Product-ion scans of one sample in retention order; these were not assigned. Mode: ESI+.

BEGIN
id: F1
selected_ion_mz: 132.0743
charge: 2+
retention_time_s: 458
#;MZ;I(rel)
1;86.0971;100
END

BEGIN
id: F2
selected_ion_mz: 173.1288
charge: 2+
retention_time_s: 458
#;MZ;I(rel)
1;86.0972;100
2;132.1022;48
END

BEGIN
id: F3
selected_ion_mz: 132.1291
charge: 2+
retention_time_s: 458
#;MZ;I(rel)
1;86.0972;100
END

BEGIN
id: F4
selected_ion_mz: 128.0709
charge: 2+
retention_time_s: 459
#;MZ;I(rel)
1;55.0552;12
2;57.0708;22
3;58.0660;2
4;82.0659;31
5;83.0500;8
6;100.0763;100
7;111.0446;23
8;128.0709;31
END

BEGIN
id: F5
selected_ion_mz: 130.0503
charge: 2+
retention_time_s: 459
#;MZ;I(rel)
1;56.0504;4
2;84.0451;100
3;84.0815;39
4;130.0501;22
END

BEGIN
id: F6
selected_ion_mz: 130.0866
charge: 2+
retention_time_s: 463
#;MZ;I(rel)
1;56.0504;4
2;84.0451;74
3;84.0815;100
4;130.0865;52
END

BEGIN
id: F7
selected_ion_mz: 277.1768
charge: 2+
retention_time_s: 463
#;MZ;I(rel)
1;69.0709;5
2;81.0344;7
3;84.0450;8
4;84.0816;6
5;86.0971;36
6;96.0450;12
7;97.0482;7
8;100.0765;5
9;126.0549;12
10;127.0589;15
11;128.0708;16
12;128.1074;6
13;132.1021;37
14;138.0552;30
15;139.0586;42
16;144.0654;7
17;145.0692;8
18;145.1338;6
19;146.0813;16
20;164.1072;8
21;168.0657;9
22;169.0690;20
23;186.0765;10
24;187.0793;18
25;223.1443;100
26;241.1548;6
27;259.1654;8
28;277.1761;32
END

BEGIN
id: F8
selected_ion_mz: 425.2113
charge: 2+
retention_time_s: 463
#;MZ;I(rel)
1;56.0505;2
2;69.0345;7
3;80.0501;2
4;81.0342;5
5;84.0452;15
6;86.3608;2
7;96.0450;29
8;97.0291;4
9;98.0610;5
10;109.0289;5
11;126.0553;27
12;138.0551;77
13;144.0656;14
14;153.2751;2
15;168.0658;37
16;186.0764;40
17;276.1079;91
18;294.1185;100
END

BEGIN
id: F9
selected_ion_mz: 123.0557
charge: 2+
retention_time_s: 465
#;MZ;I(rel)
1;54.0347;2
2;68.0503;5
3;81.0455;100
4;95.0610;45
5;123.0556;90
END

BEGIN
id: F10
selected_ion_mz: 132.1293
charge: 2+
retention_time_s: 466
#;MZ;I(rel)
1;86.0972;100
END

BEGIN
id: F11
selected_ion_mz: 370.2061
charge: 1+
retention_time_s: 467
#;MZ;I(rel)
1;81.0343;6
2;86.0972;39
3;132.1022;100
4;370.2010;2
END

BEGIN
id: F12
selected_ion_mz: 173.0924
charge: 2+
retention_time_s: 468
#;MZ;I(rel)
1;69.0707;2
2;81.0455;5
3;86.0972;100
4;95.0610;8
5;109.0764;3
6;132.1022;46
7;137.0710;5
8;155.0818;6
9;173.0923;25
END

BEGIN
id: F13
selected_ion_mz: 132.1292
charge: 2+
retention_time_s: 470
#;MZ;I(rel)
1;69.0706;6
2;86.0972;100
END

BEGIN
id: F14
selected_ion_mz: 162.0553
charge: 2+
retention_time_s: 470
#;MZ;I(rel)
1;55.0552;2
2;56.0504;9
3;70.0659;1
4;79.0549;1
5;84.0452;40
6;86.0608;5
7;89.0393;6
8;90.0555;1
9;98.0608;3
10;98.0971;5
11;102.0553;2
12;106.0656;1
13;107.0497;1
14;116.0500;20
15;116.0710;33
16;116.1074;9
17;126.0553;5
18;130.0502;18
19;134.0604;7
20;144.0451;8
21;144.0658;7
22;144.1019;2
23;145.0498;5
24;162.0552;100
END

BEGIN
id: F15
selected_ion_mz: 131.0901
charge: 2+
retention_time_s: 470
#;MZ;I(rel)
1;83.0693;2
2;84.0816;22
3;85.0483;6
4;85.0848;100
5;131.0901;62
END

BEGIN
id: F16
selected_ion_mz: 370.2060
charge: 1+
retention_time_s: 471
#;MZ;I(rel)
1;69.0707;4
2;81.0344;5
3;86.0971;41
4;132.1022;100
END

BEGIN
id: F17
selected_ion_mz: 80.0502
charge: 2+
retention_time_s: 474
#;MZ;I(rel)
1;53.0395;2
2;80.0502;100
END

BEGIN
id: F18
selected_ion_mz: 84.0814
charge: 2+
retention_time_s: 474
#;MZ;I(rel)
1;56.0504;1
2;58.9298;1
3;67.2223;1
4;73.1278;1
5;73.1346;1
6;73.1404;1
7;76.2456;1
8;76.2732;1
9;76.2868;1
10;79.5473;1
11;79.5830;1
12;79.6089;1
13;79.6188;1
14;79.6399;1
15;79.6785;1
16;82.0657;7
17;84.0815;100
18;87.0107;1
19;87.0218;1
20;87.0456;1
21;91.1425;1
END

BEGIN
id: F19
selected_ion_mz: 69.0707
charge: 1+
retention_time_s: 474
#;MZ;I(rel)
1;53.3692;37
2;62.7817;35
3;64.7940;45
4;67.4326;41
5;67.4494;42
6;67.4793;46
7;67.4832;45
8;69.0709;100
END

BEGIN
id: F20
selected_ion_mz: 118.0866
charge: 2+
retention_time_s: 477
#;MZ;I(rel)
1;72.0816;100
2;118.0867;33
END

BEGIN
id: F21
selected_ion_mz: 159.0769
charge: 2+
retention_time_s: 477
#;MZ;I(rel)
1;70.0660;100
2;113.0714;65
3;114.0555;8
4;116.0709;21
5;141.0659;5
6;159.0765;15
END

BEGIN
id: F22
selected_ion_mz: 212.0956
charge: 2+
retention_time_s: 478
#;MZ;I(rel)
1;58.0660;5
2;59.0501;1
3;61.0293;1
4;72.0817;4
5;85.0292;2
6;88.0765;1
7;90.0919;3
8;91.0396;3
9;97.0292;1
10;123.0111;3
11;127.0391;1
12;145.0494;2
13;163.0601;4
14;168.0690;1
15;194.0819;1
16;212.0951;100
END

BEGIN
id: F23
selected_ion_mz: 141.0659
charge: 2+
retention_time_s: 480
#;MZ;I(rel)
1;81.0455;48
2;95.0610;21
3;123.0556;100
4;141.0659;31
END

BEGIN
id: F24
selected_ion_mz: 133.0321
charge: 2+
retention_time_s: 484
#;MZ;I(rel)
1;61.0115;6
2;69.0706;4
3;70.0741;11
4;86.0972;23
5;87.0270;10
6;87.1004;100
7;133.0321;8
END

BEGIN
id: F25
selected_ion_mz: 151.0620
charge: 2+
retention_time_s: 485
#;MZ;I(rel)
1;56.0504;50
2;57.0537;58
3;61.0116;44
4;62.0109;9
5;62.0149;28
6;74.0244;5
7;74.0609;5
8;75.0277;3
9;75.0642;3
10;88.0308;8
11;102.0556;11
12;103.0589;23
13;104.0535;26
14;105.0572;100
15;133.0323;6
16;134.0355;91
17;151.0619;34
END

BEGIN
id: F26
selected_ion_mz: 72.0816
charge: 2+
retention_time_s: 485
#;MZ;I(rel)
1;56.0503;2
2;57.0582;2
3;70.0660;7
4;72.0816;100
END

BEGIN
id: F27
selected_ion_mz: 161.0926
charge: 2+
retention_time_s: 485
#;MZ;I(rel)
1;55.0553;4
2;56.0504;8
3;90.0556;22
4;100.0763;100
5;115.0871;5
6;161.0914;16
END

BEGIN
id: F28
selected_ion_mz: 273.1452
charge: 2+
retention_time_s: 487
#;MZ;I(rel)
1;56.0504;1
2;57.0583;1
3;70.0661;1
4;94.0660;1
5;95.0735;1
6;96.0815;1
7;108.0812;1
8;110.0605;1
9;111.0446;1
10;122.0605;1
11;124.0763;1
12;136.0759;1
13;137.0714;2
14;138.0554;1
15;140.0710;1
16;150.0792;1
17;151.0868;1
18;152.0706;1
19;154.0870;1
20;163.0871;2
21;165.1027;2
22;168.0660;1
23;183.1133;1
24;199.1065;1
25;211.1085;1
26;214.1313;7
27;258.1212;9
28;273.1448;100
END

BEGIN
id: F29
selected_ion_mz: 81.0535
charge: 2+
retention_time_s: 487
#;MZ;I(rel)
1;53.0395;2
2;54.0428;2
3;79.1989;1
4;81.0536;100
END

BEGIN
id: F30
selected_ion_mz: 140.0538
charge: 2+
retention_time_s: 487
#;MZ;I(rel)
1;66.0349;1
2;67.0382;2
3;69.0539;2
4;93.0453;5
5;94.0487;27
6;95.0614;2
7;96.0580;1
8;96.0643;10
9;122.0437;51
10;140.0542;100
END

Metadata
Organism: Homo sapiens
Instrument: Thermo Q Exactive HF hybrid Orbitrap
Sample: clinical group: not peanut allergic (tolerant); material: feces; chromatography: HILIC; SeQuant ZIC-pHILIC (150 x 2.1 mm,5um); allergic infant: Tolerant 8 yrs
Title: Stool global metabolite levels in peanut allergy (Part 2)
